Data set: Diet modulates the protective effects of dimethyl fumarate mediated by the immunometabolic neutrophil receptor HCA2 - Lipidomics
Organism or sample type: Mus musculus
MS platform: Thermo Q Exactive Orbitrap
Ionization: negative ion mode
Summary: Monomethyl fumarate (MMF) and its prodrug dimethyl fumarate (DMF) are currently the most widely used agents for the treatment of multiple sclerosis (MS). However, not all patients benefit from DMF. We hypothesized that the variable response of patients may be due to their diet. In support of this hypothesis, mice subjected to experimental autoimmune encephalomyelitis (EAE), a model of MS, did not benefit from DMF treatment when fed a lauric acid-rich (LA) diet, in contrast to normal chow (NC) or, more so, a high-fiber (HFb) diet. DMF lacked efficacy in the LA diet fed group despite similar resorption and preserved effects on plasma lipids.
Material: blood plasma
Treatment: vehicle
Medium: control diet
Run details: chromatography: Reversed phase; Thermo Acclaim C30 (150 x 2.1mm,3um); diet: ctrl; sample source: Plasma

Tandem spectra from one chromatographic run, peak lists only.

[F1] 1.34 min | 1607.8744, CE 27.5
134.8873 | 550
169.7131 | 636
226.9037 | 650
227.7613 | 800
307.0448 | 706
352.7390 | 843
401.6592 | 784
731.9408 | 875
764.5057 | 858
853.5118 | 928
1148.7900 | 1000

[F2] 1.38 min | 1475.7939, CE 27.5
603.6282 | 966
626.0128 | 830
1027.7618 | 1000
1157.0399 | 845

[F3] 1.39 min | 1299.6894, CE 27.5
91.9744 | 1000
231.2509 | 549
276.1747 | 754
304.8406 | 608
361.3702 | 621
828.6702 | 619

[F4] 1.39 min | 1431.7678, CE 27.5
105.8862 | 728
118.1218 | 699
160.0276 | 819
185.8001 | 706
299.2924 | 1000
324.7852 | 792

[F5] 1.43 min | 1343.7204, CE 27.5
113.1366 | 936
442.3730 | 1000
525.9490 | 875
682.4451 | 959

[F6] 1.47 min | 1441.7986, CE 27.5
145.9352 | 741
340.8571 | 892
354.3812 | 888
498.1928 | 924
811.0150 | 1000
1188.3032 | 997

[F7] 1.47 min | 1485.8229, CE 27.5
116.8383 | 672
1061.8878 | 888
1079.6841 | 898
1366.2263 | 1000

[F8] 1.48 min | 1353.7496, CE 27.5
108.0706 | 919
143.2057 | 769
201.4105 | 789
380.1390 | 900
584.9636 | 1000

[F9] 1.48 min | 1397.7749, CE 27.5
308.8854 | 1000
751.9097 | 854
945.2261 | 964
1074.5900 | 990

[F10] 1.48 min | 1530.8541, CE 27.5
106.9293 | 829
140.6853 | 806
200.2585 | 836
202.1089 | 924
202.6855 | 830
222.3011 | 796
290.5638 | 886
449.0144 | 865
454.5322 | 919
590.8429 | 892
628.6499 | 1000

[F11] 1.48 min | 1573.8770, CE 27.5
129.7197 | 384
152.0839 | 427
195.1174 | 454
198.1983 | 585
249.9063 | 566
291.0753 | 699
306.4301 | 670
455.3795 | 659
469.3778 | 789
502.5329 | 652
566.1957 | 709
1467.7567 | 1000

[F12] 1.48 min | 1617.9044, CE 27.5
112.4446 | 417
138.2849 | 700
163.9864 | 717
178.3635 | 593
204.3004 | 696
419.5769 | 756
450.3999 | 928
476.6745 | 904
556.9913 | 865
924.0120 | 1000

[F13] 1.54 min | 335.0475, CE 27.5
84.8807 | 25
91.9727 | 33
120.9510 | 33
148.1749 | 28
154.0133 | 59
163.0488 | 29
179.0808 | 79
209.0548 | 151
223.0715 | 37
237.0477 | 34
245.0511 | 32
249.0475 | 45
255.1027 | 43
264.0056 | 27
277.0417 | 82
289.0410 | 43
291.0251 | 50
291.0578 | 792
307.0527 | 57
335.0474 | 1000

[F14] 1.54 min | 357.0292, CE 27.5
79.9577 | 25
91.9737 | 30
116.8477 | 20
225.0058 | 23
245.0536 | 62
266.9984 | 32
273.9943 | 30
276.0100 | 31
285.0450 | 30
289.0414 | 26
329.0356 | 86
357.0298 | 1000

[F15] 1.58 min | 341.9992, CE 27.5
55.9069 | 74
62.9108 | 77
100.9959 | 121
101.9260 | 303
102.9335 | 119
156.9687 | 213
194.1083 | 108
225.9901 | 228
243.9990 | 230
254.0199 | 483
298.0097 | 1000
342.0005 | 755

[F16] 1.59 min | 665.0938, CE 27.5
91.9756 | 483
108.9954 | 135
159.1157 | 153
273.0726 | 208
291.0830 | 1000
313.0653 | 703
335.6744 | 171
373.0058 | 271
375.3655 | 168
385.6781 | 178

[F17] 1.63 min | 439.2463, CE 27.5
74.9746 | 497
91.9733 | 1000
91.9783 | 672
117.9071 | 511
188.0499 | 479
232.2656 | 538

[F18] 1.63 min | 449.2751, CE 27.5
52.0562 | 507
52.9749 | 557
89.9654 | 671
91.9762 | 1000
105.0909 | 585
292.0768 | 616

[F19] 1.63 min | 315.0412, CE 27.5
79.9578 | 19
80.9656 | 6
91.9723 | 7
91.9779 | 7
95.9532 | 70
96.9610 | 71
135.0305 | 7
174.0278 | 5
199.0310 | 17
227.0624 | 12
258.0570 | 13
271.0521 | 120
283.1105 | 22
289.0622 | 37
290.0099 | 5
300.1036 | 19
315.0419 | 1000

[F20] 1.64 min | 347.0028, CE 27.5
90.9347 | 92
91.9751 | 152
96.9615 | 107
242.9927 | 117
257.0089 | 718
328.9934 | 1000
347.0049 | 586

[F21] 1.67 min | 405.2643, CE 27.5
91.9734 | 21
91.9783 | 17
111.0432 | 11
144.9767 | 18
153.9922 | 12
371.8026 | 13
386.1602 | 17
405.2650 | 1000

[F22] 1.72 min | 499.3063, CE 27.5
69.0151 | 15
77.9509 | 15
91.9772 | 21
285.1951 | 15
499.3067 | 1000

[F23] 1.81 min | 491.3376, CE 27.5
66.9930 | 97
75.9022 | 89
91.9752 | 207
131.1072 | 101
171.0912 | 103
447.3467 | 176
491.3376 | 1000

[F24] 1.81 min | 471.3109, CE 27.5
87.9016 | 63
91.9737 | 157
96.1082 | 55
96.9611 | 88
145.8395 | 52
471.3111 | 1000

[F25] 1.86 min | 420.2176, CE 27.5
52.9735 | 479
77.9893 | 501
91.9736 | 1000
91.9783 | 583
269.2150 | 650

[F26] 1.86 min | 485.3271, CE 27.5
53.9273 | 50
65.3110 | 39
91.9758 | 142
105.1786 | 49
124.5012 | 50
165.6523 | 51
485.3297 | 1000

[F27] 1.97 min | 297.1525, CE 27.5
155.0623 | 5
183.0124 | 22
212.9239 | 6
289.3054 | 5
297.1532 | 1000

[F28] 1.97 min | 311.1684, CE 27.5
91.9757 | 14
139.1146 | 11
171.1041 | 26
197.0283 | 18
209.1870 | 11
258.8861 | 11
293.2122 | 63
311.1690 | 1000

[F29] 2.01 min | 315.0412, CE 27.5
91.9766 | 12
199.0321 | 11
227.0623 | 16
271.0516 | 109
289.0629 | 36
315.0417 | 1000

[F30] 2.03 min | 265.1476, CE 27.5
96.9610 | 168
265.1480 | 1000

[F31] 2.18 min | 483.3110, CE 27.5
65.8942 | 10
91.9748 | 19
225.8902 | 10
371.1473 | 13
397.6663 | 12
483.3118 | 1000

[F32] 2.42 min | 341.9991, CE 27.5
91.9742 | 522
93.1088 | 434
123.1158 | 503
194.8901 | 659
254.0209 | 724
298.0110 | 902
342.0005 | 1000

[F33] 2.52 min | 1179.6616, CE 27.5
91.9718 | 451
91.9783 | 562
102.0474 | 167
283.2432 | 421
327.2321 | 1000
550.5018 | 200
552.3057 | 760
817.3370 | 215

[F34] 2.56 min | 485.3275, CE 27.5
53.9273 | 41
59.9888 | 17
71.9157 | 17
91.9753 | 59
133.0401 | 20
173.2056 | 21
180.8932 | 20
485.3288 | 1000

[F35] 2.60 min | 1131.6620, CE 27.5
91.9777 | 32
224.0701 | 141
242.0809 | 51
259.2428 | 59
279.2335 | 165
283.2445 | 35
303.2332 | 1000
327.2326 | 102
504.3087 | 153
528.3096 | 820
552.3110 | 106

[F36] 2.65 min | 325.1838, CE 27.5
91.9720 | 7
91.9783 | 14
183.0119 | 20
325.1845 | 1000

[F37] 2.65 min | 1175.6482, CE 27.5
91.9783 | 279
112.9868 | 1000
195.9601 | 136
316.9470 | 156
537.9800 | 143
703.3810 | 155
717.2072 | 170

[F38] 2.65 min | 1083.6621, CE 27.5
224.0700 | 88
279.2330 | 1000
504.3099 | 882

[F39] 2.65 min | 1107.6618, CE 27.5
224.0697 | 174
242.0800 | 69
259.2435 | 56
279.2330 | 970
303.2330 | 1000
504.3100 | 834
528.3097 | 793

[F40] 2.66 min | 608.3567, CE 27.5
89.0251 | 1000
279.2331 | 182
504.3108 | 54

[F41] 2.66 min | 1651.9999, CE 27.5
144.6580 | 279
154.0596 | 231
197.6983 | 312
279.2328 | 853
303.2333 | 847
305.7731 | 285
393.1117 | 348
504.3083 | 1000
528.3101 | 585
529.3117 | 482
1213.9918 | 466

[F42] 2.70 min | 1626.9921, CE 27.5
139.7501 | 54
145.5406 | 78
149.5408 | 71
153.6682 | 60
173.6857 | 75
178.6606 | 71
195.4384 | 76
224.0692 | 84
235.6836 | 96
241.1818 | 84
242.8002 | 86
249.3260 | 75
279.2333 | 850
298.5265 | 87
303.2334 | 313
432.1426 | 91
504.3096 | 1000
528.3120 | 605
1465.1172 | 135

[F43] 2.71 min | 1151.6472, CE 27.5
89.0253 | 88
91.9742 | 115
112.9872 | 1000
135.0974 | 47
166.2083 | 43
180.2222 | 45
224.0684 | 54
279.2332 | 257
301.0158 | 44
380.9546 | 52
504.3126 | 207
620.2105 | 48
688.5189 | 49
721.4609 | 44

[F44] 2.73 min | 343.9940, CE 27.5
58.0006 | 42
91.9763 | 119
103.9215 | 266
104.9296 | 54
158.9633 | 112
227.9839 | 169
230.0100 | 71
245.9951 | 133
254.0104 | 58
256.0159 | 483
271.9724 | 88
274.0254 | 84
300.0052 | 1000
308.2728 | 57
343.9956 | 720

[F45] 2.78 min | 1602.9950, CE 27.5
114.1606 | 94
150.2247 | 105
162.0566 | 98
176.8847 | 100
185.6748 | 104
279.2333 | 822
341.5897 | 147
378.7911 | 148
504.3095 | 1000
1260.1243 | 200

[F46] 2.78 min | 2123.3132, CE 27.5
170.7742 | 501
248.2303 | 585
375.9129 | 744
504.3053 | 1000
857.3802 | 764
1114.1102 | 769

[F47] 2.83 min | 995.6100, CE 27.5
91.9749 | 1000
247.1898 | 195
279.2330 | 889
328.3638 | 186
514.2742 | 192
625.6669 | 191
831.7429 | 230
846.0792 | 281

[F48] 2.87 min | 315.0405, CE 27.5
91.9766 | 33
271.0516 | 96
289.0620 | 47
315.0417 | 1000

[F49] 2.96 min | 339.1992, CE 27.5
91.9759 | 17
183.0129 | 22
319.3555 | 6
339.2000 | 1000

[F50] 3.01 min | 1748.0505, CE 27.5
122.5491 | 423
131.1281 | 427
131.7175 | 556
134.0149 | 390
136.5860 | 411
152.9100 | 473
157.4304 | 518
170.8618 | 536
273.4001 | 582
381.2798 | 736
455.1764 | 631
746.2051 | 1000
1160.1125 | 937
1398.8359 | 873

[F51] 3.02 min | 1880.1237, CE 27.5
139.9590 | 502
142.2552 | 583
150.1921 | 581
214.2119 | 807
437.0315 | 808
455.7307 | 909
606.8730 | 889
623.8013 | 826
939.7028 | 957
951.7073 | 932
1055.0931 | 1000
